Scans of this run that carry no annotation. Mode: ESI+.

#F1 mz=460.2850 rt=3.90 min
60.046 (10), 70.066 (3), 72.082 (4), 84.046 (19), 84.082 (3), 86.098 (100), 87.057 (8), 101.072 (3), 128.109 (7), 129.104 (3), 130.052 (40), 137.062 (21), 147.079 (62), 173.132 (56), 181.089 (5), 201.127 (31), 260.165 (41), 314.213 (9), 460.284 (6)

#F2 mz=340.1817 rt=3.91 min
57.035 (4), 60.082 (9), 64.950 (2), 79.056 (4), 85.030 (100), 91.056 (4), 105.072 (24), 115.140 (2), 119.051 (2), 133.067 (19), 144.104 (4), 151.078 (5), 161.062 (11), 179.073 (3), 191.066 (2), 197.084 (2), 235.101 (4), 281.107 (6), 340.181 (72)

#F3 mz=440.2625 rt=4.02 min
58.951 (3), 72.082 (53), 73.936 (3), 86.097 (4), 91.056 (12), 96.082 (4), 100.077 (4), 107.051 (42), 119.051 (33), 147.047 (100), 149.062 (7), 202.066 (6), 204.088 (8), 204.106 (9), 205.137 (6), 206.121 (74), 217.054 (8), 258.968 (4), 277.196 (13), 294.222 (32), 414.883 (4), 423.233 (6), 430.464 (4), 440.262 (82)

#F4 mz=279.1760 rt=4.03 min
55.936 (1), 69.071 (9), 86.098 (100), 120.083 (6), 149.026 (12), 166.089 (4), 173.055 (1), 201.050 (6), 213.995 (1), 219.061 (7), 279.175 (6)

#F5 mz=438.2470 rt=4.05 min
70.066 (1), 72.082 (26), 84.082 (1), 86.098 (1), 91.056 (6), 112.114 (3), 119.051 (22), 129.141 (2), 147.047 (100), 203.122 (4), 204.105 (52), 218.122 (2), 221.132 (2), 274.195 (4), 275.180 (7), 292.207 (27), 421.220 (3), 438.246 (42)

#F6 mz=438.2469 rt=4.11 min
72.082 (26), 75.093 (1), 84.082 (1), 86.098 (1), 91.056 (5), 112.114 (3), 119.051 (17), 129.141 (2), 147.047 (100), 155.120 (1), 203.121 (5), 204.105 (47), 218.122 (2), 221.132 (2), 274.195 (7), 275.180 (7), 292.207 (34), 292.239 (2), 438.246 (52)

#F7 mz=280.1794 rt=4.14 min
58.074 (2), 86.098 (34), 87.101 (15), 103.056 (5), 104.059 (4), 120.083 (100), 121.086 (91), 133.108 (2), 149.026 (6), 150.030 (6), 167.093 (2), 191.161 (2), 201.049 (3), 202.054 (4), 204.981 (2), 219.061 (3), 220.063 (7), 234.172 (4), 277.058 (3), 280.179 (17)

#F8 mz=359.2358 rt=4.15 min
69.071 (6), 86.098 (100), 87.057 (12), 93.032 (2), 96.082 (3), 98.025 (8), 99.057 (4), 99.861 (2), 110.026 (4), 113.109 (7), 132.104 (5), 138.094 (9), 141.105 (11), 155.121 (20), 166.090 (3), 171.117 (2), 182.132 (3), 183.116 (15), 200.143 (74), 228.138 (33), 245.189 (3), 325.181 (5), 342.207 (3)

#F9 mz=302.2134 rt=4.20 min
86.098 (100), 132.104 (12), 143.120 (68), 171.116 (26), 209.223 (1), 227.096 (1), 228.125 (1), 256.120 (1)

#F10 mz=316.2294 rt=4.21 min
86.098 (100), 132.104 (6), 157.136 (51), 185.132 (33), 245.190 (4), 316.227 (1)

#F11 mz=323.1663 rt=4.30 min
96.082 (6), 124.078 (24), 136.078 (43), 164.073 (100), 182.084 (79), 199.836 (2), 231.936 (2)

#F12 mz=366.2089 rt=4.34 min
60.046 (24), 70.030 (2), 86.098 (76), 87.057 (13), 97.066 (2), 120.083 (29), 128.109 (10), 149.099 (2), 166.089 (15), 173.132 (100), 201.127 (43), 205.125 (2), 279.176 (3), 347.143 (2)

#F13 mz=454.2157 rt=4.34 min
73.955 (5), 100.114 (18), 111.046 (6), 161.063 (12), 163.078 (7), 167.074 (6), 191.075 (8), 195.085 (10), 207.084 (6), 210.154 (10), 223.079 (8), 224.089 (9), 239.889 (6), 251.075 (13), 252.082 (11), 267.105 (8), 280.078 (11), 295.101 (52), 297.080 (10), 311.095 (10), 312.104 (33), 315.127 (20), 325.113 (12), 326.120 (18), 327.128 (100), 401.166 (51), 419.177 (29), 436.341 (7)

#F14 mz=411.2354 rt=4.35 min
79.056 (2), 107.051 (29), 108.083 (13), 120.083 (5), 121.091 (3), 123.070 (2), 138.094 (54), 150.094 (2), 162.094 (5), 168.105 (16), 180.105 (100), 214.126 (3), 274.148 (43), 305.191 (7), 411.234 (6)

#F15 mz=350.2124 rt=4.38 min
86.098 (100), 91.056 (2), 95.087 (2), 97.944 (2), 101.061 (3), 109.066 (2), 111.046 (3), 120.083 (33), 121.103 (3), 123.083 (3), 130.067 (5), 131.073 (9), 157.136 (57), 166.090 (16), 185.132 (35), 191.122 (2), 271.745 (2), 285.109 (2)

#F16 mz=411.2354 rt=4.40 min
79.056 (1), 107.051 (13), 108.083 (4), 120.083 (4), 121.091 (2), 138.094 (22), 162.094 (3), 168.105 (5), 180.105 (100), 274.148 (13), 305.191 (10), 411.234 (5)

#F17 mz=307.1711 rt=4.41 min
54.970 (4), 58.907 (3), 107.087 (5), 122.099 (5), 123.118 (5), 124.078 (4), 126.093 (9), 136.078 (53), 138.094 (58), 152.073 (19), 164.073 (100), 182.084 (24), 182.121 (6), 264.119 (4), 264.855 (4), 276.978 (4), 289.159 (11), 307.171 (8)

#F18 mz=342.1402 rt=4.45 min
68.998 (2), 70.066 (4), 91.056 (3), 95.051 (5), 107.051 (3), 137.062 (3), 147.046 (10), 163.041 (4), 165.021 (4), 175.081 (3), 177.057 (8), 193.053 (5), 204.069 (6), 205.053 (100), 222.080 (10), 223.063 (8), 263.259 (3), 325.113 (17), 342.139 (82)

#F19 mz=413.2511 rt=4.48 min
55.019 (2), 55.055 (5), 79.056 (2), 83.087 (9), 91.056 (2), 97.030 (2), 105.072 (2), 107.051 (21), 108.082 (2), 109.091 (1), 110.098 (1), 113.025 (4), 119.088 (2), 122.099 (84), 125.025 (3), 126.093 (6), 136.114 (2), 153.020 (6), 164.110 (12), 165.021 (4), 180.105 (3), 181.112 (3), 182.121 (100), 186.142 (1), 247.185 (16), 262.037 (1), 277.039 (15), 288.164 (7), 289.197 (4), 307.207 (72), 391.833 (2), 395.083 (2), 413.248 (4)

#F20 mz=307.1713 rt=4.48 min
55.056 (2), 74.904 (1), 79.056 (2), 79.963 (2), 81.071 (3), 91.056 (2), 93.072 (3), 95.087 (2), 96.082 (9), 96.951 (2), 106.066 (3), 122.062 (3), 122.099 (2), 124.078 (44), 126.094 (5), 136.078 (52), 138.094 (43), 152.073 (12), 164.073 (100), 166.089 (15), 170.084 (4), 182.084 (26), 184.100 (12), 289.159 (5), 307.170 (5)

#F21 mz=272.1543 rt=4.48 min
55.985 (2), 81.071 (2), 83.087 (2), 85.030 (5), 99.082 (2), 101.062 (2), 109.067 (11), 109.073 (2), 111.046 (100), 111.082 (2), 121.103 (12), 123.119 (6), 127.077 (3), 139.114 (12), 145.088 (4), 149.099 (3), 151.079 (2), 155.006 (2), 167.109 (46), 173.099 (5), 177.093 (2), 191.110 (6), 209.121 (17), 219.106 (5), 237.116 (10), 255.127 (51), 272.155 (6)

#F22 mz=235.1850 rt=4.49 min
58.066 (4), 84.054 (1), 86.098 (100), 111.046 (1), 112.050 (2), 156.077 (4), 174.088 (3), 218.115 (11), 235.185 (21)

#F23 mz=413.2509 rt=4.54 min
55.019 (1), 55.055 (4), 79.055 (2), 83.087 (8), 97.030 (2), 105.072 (2), 107.051 (28), 108.083 (5), 110.098 (2), 113.025 (4), 119.088 (1), 122.099 (81), 125.025 (3), 126.094 (7), 136.114 (2), 153.021 (5), 164.110 (14), 165.021 (4), 180.105 (2), 181.112 (1), 182.121 (100), 247.184 (22), 271.064 (2), 277.039 (12), 283.116 (1), 288.165 (2), 289.196 (5), 307.207 (71), 395.084 (2), 413.250 (21)

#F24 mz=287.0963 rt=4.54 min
50.956 (1), 55.056 (1), 62.038 (1), 67.019 (3), 68.998 (1), 91.056 (6), 95.051 (2), 107.051 (3), 111.046 (4), 119.051 (17), 123.046 (2), 147.047 (48), 165.093 (1), 167.037 (100), 185.047 (4), 189.057 (2), 196.954 (1), 252.016 (1), 287.096 (96)

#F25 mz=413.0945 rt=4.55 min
55.019 (2), 55.055 (4), 79.056 (2), 83.087 (8), 105.072 (1), 107.051 (29), 108.083 (5), 109.091 (1), 110.098 (1), 113.025 (2), 119.088 (1), 120.083 (1), 122.099 (82), 125.025 (2), 126.094 (7), 136.078 (2), 136.114 (2), 149.077 (1), 153.021 (3), 164.110 (13), 165.021 (2), 165.094 (1), 180.105 (2), 182.121 (100), 206.085 (2), 247.184 (22), 271.065 (1), 277.039 (6), 283.116 (3), 288.165 (2), 289.196 (5), 307.207 (72)

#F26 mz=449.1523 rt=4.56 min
55.019 (2), 57.035 (1), 65.039 (1), 69.035 (3), 70.066 (2), 71.050 (2), 72.082 (2), 85.030 (11), 86.098 (5), 91.056 (3), 97.030 (4), 107.051 (3), 111.046 (2), 119.051 (11), 120.083 (4), 123.046 (4), 123.082 (2), 147.047 (40), 153.021 (3), 167.037 (72), 216.106 (4), 230.144 (2), 237.956 (2), 273.081 (3), 287.096 (100), 308.118 (7), 367.449 (2), 369.165 (2)

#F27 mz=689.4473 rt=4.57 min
70.066 (100), 83.062 (6), 84.082 (2), 86.098 (12), 93.046 (4), 95.062 (6), 110.073 (89), 138.069 (6), 151.125 (2), 166.064 (2), 178.137 (26), 183.152 (10), 205.117 (2), 206.133 (4), 211.148 (6), 223.159 (31), 229.159 (61), 229.182 (3), 251.155 (24), 427.843 (2), 439.300 (23), 461.295 (13), 689.445 (47)

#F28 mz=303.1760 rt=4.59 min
79.056 (2), 81.071 (1), 96.083 (8), 106.067 (1), 107.051 (5), 110.099 (2), 120.083 (7), 121.091 (6), 124.078 (30), 134.099 (1), 135.046 (4), 136.114 (2), 137.062 (6), 138.094 (7), 141.058 (2), 162.094 (3), 163.042 (20), 167.037 (5), 169.069 (2), 180.105 (100), 183.084 (1), 211.079 (3), 229.090 (33), 257.085 (44), 285.081 (11), 285.128 (1), 303.176 (8)

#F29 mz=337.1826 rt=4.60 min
79.055 (4), 91.056 (5), 96.082 (5), 97.067 (13), 98.069 (4), 101.061 (7), 115.078 (5), 123.083 (8), 124.078 (16), 124.085 (3), 136.078 (47), 140.066 (3), 157.089 (3), 164.073 (100), 178.090 (3), 182.084 (74)

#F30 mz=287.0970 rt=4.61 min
67.019 (4), 68.998 (1), 81.071 (1), 91.056 (6), 95.051 (3), 107.051 (4), 111.046 (3), 111.118 (1), 119.051 (16), 121.067 (4), 122.070 (3), 123.046 (3), 123.082 (2), 130.068 (2), 138.094 (1), 147.047 (52), 167.037 (100), 185.048 (3), 189.058 (1), 287.096 (94)

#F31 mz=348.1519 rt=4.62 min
79.055 (2), 81.071 (2), 83.051 (1), 91.056 (1), 93.071 (2), 95.051 (1), 97.066 (2), 107.051 (15), 109.067 (2), 109.103 (1), 121.067 (2), 123.046 (1), 123.083 (2), 136.064 (100), 150.060 (1), 169.088 (2), 242.107 (34), 267.104 (1), 295.101 (2), 297.777 (1), 344.692 (1), 348.151 (6)

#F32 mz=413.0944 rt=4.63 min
68.998 (3), 71.014 (5), 97.030 (46), 107.051 (51), 113.025 (14), 120.083 (6), 121.030 (5), 122.029 (5), 125.026 (100), 127.041 (5), 135.047 (3), 139.041 (10), 149.026 (15), 153.021 (33), 162.094 (5), 165.021 (26), 167.037 (4), 179.037 (4), 183.032 (9), 195.033 (3), 215.074 (15), 242.061 (9), 243.069 (16), 251.060 (4), 255.071 (3), 271.065 (42), 274.125 (2), 277.039 (23), 283.065 (5), 287.110 (12), 288.114 (4), 289.076 (11), 301.075 (8), 367.087 (5), 395.081 (21), 413.093 (95)

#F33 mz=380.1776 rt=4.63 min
55.019 (2), 55.055 (2), 79.056 (4), 81.071 (3), 93.071 (6), 97.066 (4), 99.045 (2), 121.067 (44), 123.046 (100), 126.024 (3), 136.078 (2), 137.062 (6), 142.031 (2), 149.062 (51), 164.073 (3), 167.073 (10), 256.116 (3)

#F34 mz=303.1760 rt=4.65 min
68.051 (1), 79.055 (2), 81.071 (1), 96.083 (3), 110.098 (2), 120.083 (8), 121.091 (6), 124.078 (33), 134.099 (2), 136.114 (2), 137.062 (2), 138.094 (10), 162.094 (2), 180.105 (100), 303.175 (8)

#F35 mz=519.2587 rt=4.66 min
75.061 (5), 94.067 (6), 107.051 (36), 120.083 (13), 120.124 (4), 123.046 (30), 137.063 (7), 138.094 (57), 154.089 (9), 166.090 (5), 179.098 (7), 188.062 (5), 200.111 (7), 212.111 (9), 226.126 (5), 252.047 (5), 260.134 (5), 270.116 (5), 271.125 (9), 272.132 (69), 276.127 (10), 288.128 (100), 364.159 (8), 382.172 (68), 395.202 (13), 519.256 (27)

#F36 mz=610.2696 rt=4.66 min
60.055 (3), 94.067 (13), 107.051 (24), 108.082 (10), 122.098 (7), 136.078 (22), 138.094 (16), 142.094 (3), 148.078 (13), 200.110 (24), 209.100 (4), 212.111 (21), 226.127 (17), 242.122 (14), 254.122 (35), 261.096 (23), 288.100 (3), 306.155 (7), 367.139 (8), 379.138 (100), 473.115 (5), 473.182 (97)

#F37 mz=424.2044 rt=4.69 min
56.051 (1), 91.056 (2), 105.072 (12), 107.051 (2), 107.088 (2), 115.056 (3), 121.067 (4), 123.046 (2), 129.072 (2), 131.052 (2), 133.067 (10), 135.083 (4), 149.063 (2), 157.067 (4), 161.062 (13), 163.078 (8), 167.073 (35), 175.078 (100), 185.065 (1), 189.094 (3), 191.074 (6), 193.089 (65), 205.089 (4), 209.085 (20), 217.090 (4), 235.100 (56), 289.184 (2), 339.129 (2), 353.143 (3), 371.155 (24)

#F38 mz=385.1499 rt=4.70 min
96.082 (2), 110.099 (1), 120.083 (5), 121.091 (4), 124.078 (26), 134.099 (1), 136.114 (1), 138.094 (8), 162.093 (3), 180.105 (100), 243.153 (2), 260.064 (1), 295.212 (1), 303.175 (39)

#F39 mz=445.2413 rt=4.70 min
55.055 (2), 72.082 (63), 89.109 (2), 114.093 (2), 122.039 (2), 137.062 (100), 151.079 (1), 179.073 (16), 249.164 (3), 250.148 (55), 267.175 (42), 445.240 (43)

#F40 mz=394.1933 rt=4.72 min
91.056 (1), 103.056 (5), 107.051 (1), 121.067 (2), 122.038 (2), 123.083 (1), 129.072 (2), 131.051 (13), 135.083 (2), 137.062 (43), 147.083 (2), 157.067 (4), 160.055 (1), 163.078 (44), 175.078 (100), 185.063 (2), 189.094 (3), 191.074 (4), 205.089 (6), 209.084 (12), 217.090 (4), 235.100 (65), 341.144 (12)

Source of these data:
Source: Mus musculus
MS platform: Q Exactive
Data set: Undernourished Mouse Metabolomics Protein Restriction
